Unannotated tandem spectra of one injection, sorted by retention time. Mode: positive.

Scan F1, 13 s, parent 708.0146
320.8679 73; 292.8475 104; 290.8472 661; 288.8773 81; 274.8753 57; 236.9045 51; 208.8848 151; 206.8869 999; 165.9659 44; 124.9235 81; 122.9256 572; 84.9122 45

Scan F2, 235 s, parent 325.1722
182.0821 110; 165.0749 73; 164.0713 999; 136.0766 445

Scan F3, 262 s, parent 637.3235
637.3226 415; 513.2449 41; 512.2388 146; 470.2607 67; 469.2575 192; 345.1775 225; 344.1739 999; 343.1666 349

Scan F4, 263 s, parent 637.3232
637.3221 340; 513.2411 42; 512.2378 123; 470.2587 46; 469.2585 116; 345.1783 234; 344.1737 999; 343.1666 344

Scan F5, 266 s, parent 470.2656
470.2644 421; 468.3063 117; 422.3011 47; 346.1841 231; 346.1283 62; 345.1808 999; 344.1723 441; 343.1657 93; 285.1613 111; 272.1526 45; 267.1197 113; 209.0793 107; 195.1021 44; 180.1009 117; 166.0880 225; 160.0741 43; 156.0786 222; 126.0928 60; 123.0419 45; 110.0725 76

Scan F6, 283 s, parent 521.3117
521.3149 477; 519.2830 49; 519.2130 59; 421.3234 53; 420.3215 136; 399.3422 195; 398.3419 230; 398.2425 82; 397.2339 168; 396.2286 326; 380.3363 44; 297.1311 65; 279.1205 51; 273.1577 227; 272.1534 999; 271.1453 344; 267.1184 53; 255.2102 44; 235.1297 52; 223.0950 67; 213.1182 54; 202.0862 44; 180.1023 123; 151.0767 68; 148.0815 47; 137.0995 47; 137.0590 133; 123.0427 105

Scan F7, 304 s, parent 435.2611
415.3433 121; 414.3376 307; 292.2040 61; 229.1560 65; 208.1172 131; 207.1141 999; 179.1181 105; 151.1240 320; 116.0714 43; 112.0766 53

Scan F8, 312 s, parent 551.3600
551.3612 564; 549.3430 209; 549.2691 73; 527.1970 81; 509.1949 105; 427.2799 267; 426.2761 999; 425.2677 107; 411.2272 57; 309.1658 74; 309.1346 56; 305.1396 51; 303.1759 54; 302.1934 160; 301.1933 530; 300.1844 602; 299.1774 213; 267.1252 61; 237.1102 83; 209.0810 124; 197.0799 58; 139.0761 56; 139.0087 52; 138.0634 54; 137.0970 83; 137.0574 85; 123.0799 84; 123.0431 85

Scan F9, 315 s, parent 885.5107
885.5118 999; 883.4932 157; 761.4268 66; 760.4225 155; 759.4302 20; 758.4046 32; 635.3484 50; 633.3344 17; 593.3327 21; 513.2299 19; 468.2502 87; 466.2329 18; 461.2441 26; 445.2391 18; 344.1751 21; 343.1660 96; 329.1566 21; 323.1427 17; 313.1617 17; 269.1358 18; 209.0791 29; 197.0800 21; 181.0829 24; 157.0847 19; 139.0061 29; 137.0577 30; 123.0427 29; 97.0654 21

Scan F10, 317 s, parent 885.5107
885.5103 999; 883.4985 290; 882.4750 45; 761.4325 108; 760.4284 220; 759.4180 56; 758.4138 43; 595.3448 39; 594.3293 44; 593.3309 98; 489.2347 34; 483.2551 33; 469.2552 36; 468.2511 171; 343.1667 172; 283.1568 45; 271.1146 34; 267.1202 37; 253.1060 40; 211.0934 47; 209.0795 82; 197.0828 33; 193.0825 33; 181.0821 34; 166.0615 36; 139.0744 41; 137.0604 46; 123.0415 38

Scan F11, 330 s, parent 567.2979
567.2983 148; 489.3488 46; 488.3463 327; 487.3419 999; 423.3264 49; 317.2143 64; 235.1705 61; 180.1026 141; 175.1501 63; 123.0423 43; 97.0653 41

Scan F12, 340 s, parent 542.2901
483.2178 50; 422.2466 227; 381.1873 73; 339.1729 40; 267.1219 52; 255.1531 111; 223.0957 48; 209.0805 46; 181.0843 43; 163.1168 90; 162.1135 999; 123.0431 78

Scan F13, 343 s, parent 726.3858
726.3828 999; 724.3779 88; 723.3674 101; 708.3824 86; 667.3715 85; 666.3663 98; 602.3055 118; 601.3043 412; 600.2898 107; 599.2831 401; 584.2849 85; 583.2905 184; 565.2833 112; 542.2858 112; 541.2830 347; 476.2140 84; 416.1971 177; 345.1519 84; 344.1742 103; 341.1599 102; 309.1199 130; 267.1170 101; 211.0932 92; 209.0809 197; 197.0796 161; 193.0848 87; 137.0576 82; 123.0436 121

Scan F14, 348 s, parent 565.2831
565.2831 999; 563.3525 98; 486.3327 102; 485.3318 127; 420.2254 208; 323.1452 105; 307.1550 94; 295.1520 120; 295.1195 122; 283.1160 98; 279.1221 166; 277.1403 100; 255.1213 108; 237.1088 111; 235.1294 141; 215.1428 87; 209.0789 99; 197.0806 175; 189.1636 111; 181.0844 105; 175.1465 112; 173.1327 145; 139.0742 88; 137.0577 113; 133.1022 136; 123.0429 206; 109.0675 110; 97.0644 103

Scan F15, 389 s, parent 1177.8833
785.5922 91; 375.2900 167; 358.2845 271; 357.2803 999; 339.2684 70

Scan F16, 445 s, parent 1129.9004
360.2986 255; 359.2957 999; 341.2850 152; 323.2747 41

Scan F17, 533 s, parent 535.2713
535.2709 999; 533.3799 28; 509.2828 17; 508.2802 37; 507.2753 127; 506.2345 25; 463.2825 17; 462.2404 18; 447.2232 42; 436.2543 16; 435.2556 47; 434.2475 19; 433.2018 19; 355.0693 17; 329.1575 15; 295.1167 22; 267.0003 16; 255.1212 28; 237.1122 15; 197.0804 16; 195.0993 14; 181.0846 19; 137.0583 23; 123.0816 24; 123.0421 39; 113.0596 13; 99.0447 16; 95.0867 14

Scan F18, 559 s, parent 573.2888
573.2838 237; 571.3964 215; 571.3107 237; 571.2720 204; 369.1896 222; 329.1595 719; 313.1632 434; 311.1512 217; 295.1501 297; 267.1215 252; 255.1201 500; 253.1432 234; 253.1056 216; 237.1110 370; 223.0932 235; 211.0974 239; 209.0787 319; 197.0793 471; 195.1012 438; 183.0647 303; 181.0833 729; 179.1047 200; 179.0682 203; 139.0745 268; 138.0649 209; 137.0604 577; 123.0809 400; 123.0426 999

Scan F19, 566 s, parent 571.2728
569.3048 225; 341.1579 261; 329.1565 999; 327.1438 227; 325.1658 363; 323.1468 250; 313.1642 244; 311.1479 421; 307.1520 194; 297.1307 272; 295.1510 314; 281.1365 219; 267.1234 262; 255.1217 622; 253.1381 252; 253.1077 401; 251.1278 263; 223.0944 361; 209.0791 508; 197.0797 440; 195.1001 567; 193.0846 340; 181.0842 810; 163.0742 235; 137.0584 549; 123.0828 526; 123.0420 839; 113.0605 198

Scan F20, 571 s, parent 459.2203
457.2394 181; 329.1562 196; 311.1435 147; 271.1156 140; 269.1355 223; 267.1200 178; 255.1210 709; 253.1383 171; 253.1066 271; 251.1246 173; 237.1127 160; 209.0795 137; 197.0797 313; 195.0982 363; 183.0628 291; 181.0847 250; 179.1058 192; 179.0685 178; 165.0516 178; 155.0702 137; 151.0736 143; 139.0747 185; 137.0971 239; 137.0584 341; 123.0813 473; 123.0425 999; 97.0657 304; 95.0886 183

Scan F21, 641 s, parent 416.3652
416.3655 267; 191.1075 210; 177.0910 73; 152.0813 167; 151.0762 999; 150.0685 238; 123.0813 63

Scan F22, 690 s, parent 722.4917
685.4357 182; 665.4539 51; 664.4566 302; 663.4543 642; 609.3954 65; 608.3963 329; 607.3915 886; 553.3361 56; 552.3318 431; 551.3282 999; 496.2701 262; 495.2669 823; 440.2069 64; 439.2077 150; 181.0855 41; 123.0804 50

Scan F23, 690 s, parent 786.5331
665.4623 45; 664.4569 197; 663.4537 437; 609.3925 41; 608.3962 216; 607.3920 396; 552.3326 228; 551.3280 482; 496.2682 118; 495.2670 355; 439.2021 61; 387.1985 46; 255.1208 52; 195.1022 51; 181.0850 49; 137.0582 41; 125.0913 78; 124.0879 999

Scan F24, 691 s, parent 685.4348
685.4365 999; 683.6115 23; 683.3431 21; 385.1832 34; 381.2010 25; 369.1887 28; 343.1714 27; 329.1559 61; 323.1520 26; 281.1360 21; 255.1230 39; 237.1097 34; 221.1164 22; 209.0783 49; 197.0815 36; 195.1016 22; 183.0651 21; 181.1228 22; 181.0840 30; 179.1064 21; 177.0903 29; 169.0861 30; 137.0970 34; 124.0880 25; 123.0814 45; 123.0422 62; 99.0463 24; 97.0661 39

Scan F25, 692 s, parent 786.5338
665.4569 47; 664.4573 167; 663.4522 396; 609.3998 51; 608.3918 213; 607.3910 499; 552.3314 191; 551.3287 410; 496.2745 83; 495.2661 309; 439.2020 57; 125.0899 77; 124.0880 999; 122.0972 48

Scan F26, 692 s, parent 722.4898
686.4409 41; 685.4359 156; 665.4601 64; 664.4572 278; 663.4540 616; 609.3964 76; 608.3944 341; 607.3909 870; 553.3326 62; 552.3323 354; 551.3290 999; 497.2733 54; 496.2693 266; 495.2672 863; 440.2071 42; 439.2045 169

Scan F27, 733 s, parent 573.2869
573.2930 274; 571.5037 201; 571.4248 159; 329.1568 999; 313.1622 340; 311.1468 251; 309.1678 154; 295.1515 258; 271.1186 180; 269.1351 232; 267.1207 179; 255.1219 684; 239.0932 165; 237.1095 308; 223.0951 279; 221.1152 194; 211.0940 150; 209.0785 408; 197.0791 420; 195.0990 249; 193.0831 162; 183.0626 245; 181.0831 504; 179.1041 167; 179.0677 276; 177.0913 159; 123.0422 636; 121.0632 164

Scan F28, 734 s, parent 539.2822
539.2762 228; 537.3036 282; 351.1786 185; 335.1833 262; 323.1469 197; 295.1531 451; 295.1172 202; 293.1346 312; 282.2804 999; 279.1164 229; 277.1402 243; 267.1194 323; 255.1187 263; 251.1258 290; 237.1097 436; 235.1316 483; 221.1152 253; 209.0804 329; 197.0816 180; 195.1021 408; 193.0845 333; 183.0629 238; 181.0853 508; 179.0691 193; 177.0892 245; 137.0582 388; 123.0815 337; 123.0426 731

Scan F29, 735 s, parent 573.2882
571.5057 229; 571.4633 321; 571.3109 296; 330.1651 207; 329.1580 999; 327.1418 194; 325.1625 265; 323.1488 237; 313.1628 476; 271.1158 192; 269.1375 259; 267.1221 360; 255.1213 607; 237.1118 428; 223.0928 252; 209.0797 381; 197.0798 595; 195.1014 513; 193.0834 275; 183.0638 424; 181.0852 845; 179.0681 209; 177.0896 249; 138.0665 207; 137.0576 588; 124.0870 322; 123.0806 279; 123.0420 821

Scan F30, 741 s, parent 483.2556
483.2585 385; 481.2435 340; 295.1507 342; 293.1668 244; 293.1398 249; 277.1408 351; 267.1220 420; 255.1201 357; 253.1061 191; 251.1244 249; 239.1243 170; 237.1117 550; 235.1304 328; 221.1169 215; 209.0797 492; 197.0796 284; 195.0991 416; 193.0838 222; 183.0627 247; 181.0838 594; 179.1033 232; 179.0687 331; 177.0890 335; 137.0582 281; 124.0886 400; 123.0820 308; 123.0422 999; 121.0628 335

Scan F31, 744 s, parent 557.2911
555.2750 424; 329.1562 275; 313.1620 453; 311.1471 369; 307.1498 246; 295.1531 354; 283.1180 285; 281.1363 249; 267.1221 279; 255.1217 601; 253.1424 250; 253.1067 282; 251.1265 402; 237.1111 358; 235.1299 360; 223.0959 368; 221.1160 299; 211.0936 318; 209.0806 418; 197.0797 412; 195.1008 467; 193.0848 366; 181.0844 999; 179.0682 348; 177.0896 277; 163.0734 245; 137.0595 472; 123.0423 905

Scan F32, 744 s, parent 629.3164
627.3384 179; 369.1877 245; 343.1746 158; 341.1577 330; 329.1580 999; 325.1639 415; 325.1233 155; 323.1488 190; 313.1615 536; 311.1478 234; 309.1684 168; 309.1301 158; 295.1537 249; 265.1069 149; 255.1212 415; 237.1122 248; 223.0964 232; 211.0954 155; 209.0787 415; 197.0794 389; 195.1006 376; 193.0836 151; 183.0654 397; 181.0842 427; 179.0695 150; 138.0628 148; 137.0585 272; 123.0429 662

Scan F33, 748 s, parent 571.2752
569.2947 490; 329.1581 899; 325.1616 231; 323.1483 247; 313.1617 485; 311.1467 310; 295.1521 331; 267.1219 313; 255.1204 465; 253.1432 253; 253.1050 228; 251.1270 335; 237.1113 550; 235.1296 192; 223.0960 402; 221.1142 261; 211.0948 189; 209.0804 535; 207.0987 188; 197.0791 557; 195.0997 329; 193.0853 371; 183.0634 287; 181.0848 873; 179.1039 215; 177.0890 215; 137.0584 517; 123.0427 999

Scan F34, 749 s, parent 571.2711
569.2934 236; 329.1569 974; 327.1422 261; 325.1638 245; 313.1637 539; 311.1466 355; 295.1526 365; 279.1199 247; 271.1159 239; 267.1219 413; 255.1215 540; 253.1426 244; 253.1055 255; 251.1261 278; 239.0897 287; 237.1111 439; 223.0929 313; 221.1178 286; 211.0953 271; 209.0793 673; 197.0808 597; 195.0989 529; 193.0848 384; 183.0640 393; 181.0846 818; 179.0680 235; 137.0584 632; 123.0426 999

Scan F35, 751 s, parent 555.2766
555.2772 238; 553.2892 195; 329.1598 209; 313.1634 184; 309.1288 174; 297.1297 208; 295.1523 392; 295.1166 220; 267.1184 189; 255.1212 232; 253.1061 242; 251.1246 251; 249.1109 213; 237.1107 341; 235.1312 300; 223.0954 261; 221.1166 302; 209.0789 271; 197.0786 299; 195.0988 365; 193.0870 252; 181.0867 430; 179.0704 174; 177.0897 174; 165.0535 188; 137.0589 248; 123.0422 999; 121.0615 173

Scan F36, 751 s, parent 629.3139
629.3188 148; 387.2064 127; 385.1851 183; 341.1569 361; 329.1578 999; 323.1475 233; 313.1627 312; 311.1490 225; 309.1336 149; 295.1505 195; 293.1373 169; 283.1197 129; 269.1363 145; 267.1184 190; 255.1208 444; 251.1235 155; 237.1119 268; 235.1322 141; 223.0970 167; 221.1166 138; 209.0786 444; 197.0800 337; 195.1007 309; 193.0833 210; 183.0622 289; 181.0836 473; 137.0583 317; 123.0425 693

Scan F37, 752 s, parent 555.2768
555.2776 174; 553.3002 202; 329.1594 212; 313.1644 200; 311.1453 351; 309.1682 192; 307.1532 170; 295.1531 233; 295.1183 193; 293.1724 225; 293.1372 194; 283.1151 170; 267.1190 226; 255.1211 459; 253.1036 204; 251.1275 239; 237.1090 348; 235.1302 278; 223.0947 371; 209.0816 397; 197.0793 203; 195.0994 391; 193.0834 224; 181.0841 556; 179.0690 169; 177.0889 182; 137.0574 349; 123.0426 999

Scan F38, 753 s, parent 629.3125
369.1902 161; 341.1574 207; 339.1410 146; 329.1564 999; 325.1622 263; 323.1464 288; 313.1626 368; 311.1472 215; 295.1516 211; 283.1149 149; 255.1217 430; 253.1061 167; 251.1249 156; 239.0894 155; 237.1117 209; 235.1311 137; 223.0951 199; 211.0929 167; 209.0801 243; 197.0786 493; 195.1011 293; 193.0832 270; 183.0647 204; 181.0842 463; 179.0687 155; 165.0511 159; 137.0588 290; 123.0423 533

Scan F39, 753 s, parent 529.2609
529.2659 266; 527.2422 271; 339.1788 196; 329.1581 445; 325.1622 291; 309.1685 199; 295.1496 379; 283.1150 326; 281.1345 197; 269.1341 237; 267.1199 510; 255.1225 643; 253.1045 261; 251.1262 201; 237.1112 428; 223.0940 309; 211.0963 348; 209.0790 838; 207.0999 210; 197.0799 445; 195.0982 289; 193.0849 352; 181.0845 710; 179.1064 254; 179.0679 235; 137.0587 597; 123.0424 999; 121.0628 295

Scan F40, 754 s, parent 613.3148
613.3189 329; 369.1891 353; 351.1766 280; 341.1548 385; 329.1589 999; 325.1580 257; 323.1488 414; 313.1637 731; 311.1454 639; 309.1684 308; 307.1533 290; 295.1535 471; 279.1205 268; 267.1215 435; 255.1205 636; 253.1057 583; 251.1266 245; 237.1102 580; 223.0955 458; 221.1163 247; 209.0792 772; 197.0789 680; 195.1003 713; 193.0841 386; 183.0626 342; 181.0845 774; 137.0583 701; 123.0420 931

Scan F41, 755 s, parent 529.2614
529.2632 272; 527.2396 149; 329.1557 201; 325.1596 198; 311.1462 203; 295.1541 161; 283.1156 235; 281.1351 148; 269.1342 158; 267.1206 331; 255.1224 336; 253.1452 171; 253.1065 149; 237.1114 195; 223.0930 301; 211.0944 301; 209.0805 643; 207.1005 143; 197.0809 437; 195.0996 360; 193.0851 322; 183.0643 183; 181.0855 343; 179.1043 139; 179.0697 258; 155.0672 135; 137.0587 419; 123.0427 999

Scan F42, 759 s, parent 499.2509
499.2515 205; 497.2714 183; 313.1625 202; 307.1530 159; 295.1502 221; 277.1409 169; 267.1199 281; 255.1203 646; 253.1408 177; 253.1061 228; 251.1247 176; 237.1085 228; 235.1332 310; 223.0941 243; 221.1155 178; 209.0802 339; 207.1001 162; 197.0780 346; 195.0999 225; 193.0844 268; 183.0641 235; 181.0843 756; 179.1054 237; 177.0896 202; 165.0522 210; 137.0588 339; 123.0426 999; 121.0631 152

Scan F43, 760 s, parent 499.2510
499.2470 244; 497.2630 191; 497.2374 175; 369.1883 167; 367.1780 174; 311.1485 167; 295.1513 389; 293.1710 168; 267.1188 266; 255.1189 521; 253.1048 205; 251.0879 172; 239.1263 172; 237.1114 510; 235.1313 321; 223.0939 199; 221.1160 192; 209.0795 391; 197.0792 414; 195.0987 283; 193.0847 310; 183.0663 254; 181.0841 494; 179.1040 201; 179.0693 362; 177.0889 279; 137.0584 397; 123.0426 999

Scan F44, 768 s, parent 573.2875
571.4689 193; 571.3013 218; 330.1639 172; 329.1571 999; 327.1444 177; 325.1631 258; 313.1610 269; 311.1454 245; 295.1506 205; 283.1196 175; 267.1212 278; 255.1206 668; 253.1405 224; 251.1254 178; 237.1120 259; 223.0935 273; 209.0791 395; 197.0792 575; 195.0999 355; 193.0859 234; 183.0646 356; 181.0843 693; 179.1037 217; 179.0683 239; 177.0887 220; 165.0517 174; 137.0578 480; 123.0422 735

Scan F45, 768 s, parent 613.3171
613.3171 269; 611.3093 194; 369.1898 224; 343.1747 200; 341.1593 306; 329.1588 999; 325.1634 250; 323.1476 193; 313.1630 453; 311.1472 452; 309.1319 371; 307.1526 317; 295.1520 405; 267.1225 292; 255.1221 432; 253.1413 203; 253.1043 340; 237.1102 378; 235.1320 240; 223.0964 241; 209.0788 522; 197.0813 325; 195.0983 280; 183.0636 324; 181.0858 637; 163.0746 203; 137.0580 500; 123.0421 777

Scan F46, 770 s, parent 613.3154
613.3107 272; 611.3049 210; 369.1875 205; 341.1579 344; 329.1572 865; 325.1641 225; 323.1468 336; 313.1630 454; 311.1442 362; 309.1650 285; 309.1306 269; 295.1498 222; 267.1201 231; 265.1071 205; 255.1208 456; 253.1032 291; 251.1286 294; 237.1105 418; 235.1331 215; 223.0950 407; 209.0788 479; 197.0799 571; 195.0993 441; 193.0843 249; 183.0636 295; 181.0841 470; 137.0582 525; 123.0429 999

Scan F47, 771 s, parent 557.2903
557.2883 343; 555.3009 387; 329.1573 380; 313.1642 533; 311.1458 408; 309.1678 260; 295.1509 307; 295.1179 268; 283.1177 402; 281.1349 275; 267.1193 360; 255.1187 573; 251.1262 308; 239.0880 287; 237.1107 714; 235.1319 365; 223.0945 397; 209.0799 573; 207.1010 245; 197.0789 473; 195.0988 535; 193.0849 389; 183.0642 314; 181.0846 924; 179.1047 340; 177.0882 248; 137.0572 539; 123.0424 999

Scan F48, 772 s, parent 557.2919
555.2747 360; 329.1593 350; 325.1632 189; 313.1620 505; 311.1460 281; 295.1518 398; 295.1142 186; 283.1162 192; 267.1219 187; 255.1218 381; 253.1062 218; 251.1263 308; 237.1124 387; 235.1325 229; 223.0958 246; 221.1170 214; 209.0792 439; 197.0793 485; 195.1005 581; 193.0848 358; 183.0637 258; 181.0843 728; 179.1056 259; 179.0686 183; 177.0892 241; 165.0545 183; 137.0589 391; 123.0428 999

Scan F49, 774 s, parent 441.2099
441.2108 344; 439.2260 314; 309.1651 152; 295.1524 278; 293.1747 188; 283.1120 192; 267.1197 153; 255.1198 664; 251.1259 280; 239.0906 172; 237.1474 252; 237.1105 529; 235.1310 263; 223.0934 252; 209.0799 483; 207.0995 167; 197.0787 361; 195.1004 409; 193.0842 411; 183.0627 356; 181.0838 519; 179.1042 288; 179.0691 370; 177.0897 310; 163.0744 321; 137.0572 242; 123.0426 999; 121.0635 264

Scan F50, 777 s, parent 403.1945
401.2176 106; 401.1895 87; 347.2554 194; 345.1639 90; 329.1572 256; 313.1622 125; 271.1123 122; 269.1361 155; 265.1038 82; 256.1262 95; 255.1217 999; 237.1460 106; 223.0972 91; 211.1293 83; 211.0936 136; 197.0798 512; 193.0819 91; 183.0628 235; 181.0862 286; 179.0706 133; 151.0727 103; 139.0749 85; 138.0638 126; 137.0584 290; 123.0805 95; 123.0423 610; 121.0639 105; 109.1021 94

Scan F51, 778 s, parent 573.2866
571.5052 193; 571.2939 235; 329.1567 999; 325.1606 198; 313.1631 279; 311.1447 168; 295.1521 219; 271.1167 230; 267.1211 199; 255.1211 623; 253.1399 173; 251.1256 168; 239.1281 189; 237.1107 274; 223.0934 317; 211.0947 220; 209.0802 525; 197.0800 355; 195.1014 315; 193.0857 200; 183.0645 311; 181.0845 567; 179.1061 179; 179.0688 257; 177.0895 184; 137.0575 474; 123.0427 974; 121.0629 188

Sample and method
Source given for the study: Homo sapiens
Mass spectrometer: maXis
Run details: extract: ethanol; method: C18 RP-UHPLC, positive polarity, Bruker maXis Impact
Title: CIAO C18-LC-MS/MS Positive Polarity
Tags: fecal, plasma, food
